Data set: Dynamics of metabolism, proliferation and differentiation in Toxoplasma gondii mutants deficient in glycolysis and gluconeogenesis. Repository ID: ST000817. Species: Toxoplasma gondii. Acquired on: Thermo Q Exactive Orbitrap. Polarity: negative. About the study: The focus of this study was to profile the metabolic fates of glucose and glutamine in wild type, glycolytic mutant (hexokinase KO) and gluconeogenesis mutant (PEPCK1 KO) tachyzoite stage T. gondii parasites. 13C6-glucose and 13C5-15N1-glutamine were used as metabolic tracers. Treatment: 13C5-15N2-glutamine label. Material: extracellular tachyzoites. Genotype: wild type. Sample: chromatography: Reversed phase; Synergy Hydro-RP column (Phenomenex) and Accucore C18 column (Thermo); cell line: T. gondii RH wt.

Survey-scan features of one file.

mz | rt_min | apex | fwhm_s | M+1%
137.035 | 17.84 | 5.4e4 | 5 | -
150.889 | 17.84 | 1.3e5 | 4 | -
364.005 | 17.84 | 4.8e4 | 6 | -
140.034 | 17.84 | 4.2e4 | 5 | -
125.928 | 17.84 | 3.8e4 | 2 | -
143.964 | 17.85 | 6.6e4 | 10 | -
201.149 | 17.85 | 4.9e4 | 3 | -
469.138 | 17.85 | 4.0e4 | 5 | -
642.320 | 17.85 | 3.5e4 | 3 | -
471.242 | 17.86 | 4.7e4 | 4 | -
269.911 | 17.87 | 3.6e4 | 3 | -
225.149 | 17.87 | 3.8e4 | 6 | -
211.134 | 17.87 | 3.5e4 | 2 | -
912.570 | 17.87 | 4.0e4 | 2 | -
456.289 | 17.88 | 3.7e4 | 4 | -
550.210 | 17.89 | 3.9e4 | 4 | -
179.071 | 17.89 | 3.8e4 | 5 | -
146.921 | 17.89 | 4.9e4 | 10 | -
168.988 | 17.89 | 4.6e4 | 3 | -
283.192 | 17.89 | 3.5e4 | 5 | -
519.280 | 17.90 | 3.6e5 | 14 | -
541.351 | 17.90 | 2.0e5 | 33 | 39
405.286 | 17.90 | 1.8e5 | 36 | -
589.336 | 17.90 | 8.9e4 | 25 | 58
129.018 | 17.90 | 7.6e4 | 5 | -
300.263 | 17.90 | 5.9e4 | 11 | -
194.905 | 17.90 | 5.9e4 | 29 | -
495.300 | 17.90 | 3.9e4 | 9 | -
525.331 | 17.90 | 1.3e5 | 59 | -
564.343 | 17.90 | 8.2e4 | 14 | -
601.309 | 17.90 | 5.5e4 | 15 | -
496.321 | 17.90 | 4.3e4 | 12 | -
215.092 | 17.90 | 3.7e4 | 2 | -
534.202 | 17.90 | 3.6e4 | 1 | -
653.585 | 17.90 | 3.5e4 | 7 | -
787.551 | 17.91 | 5.8e4 | 2 | -
693.347 | 17.91 | 5.1e4 | 4 | -
140.034 | 17.91 | 4.0e4 | 2 | -
831.660 | 17.91 | 3.8e4 | 2 | -
267.914 | 17.91 | 3.4e4 | 3 | -
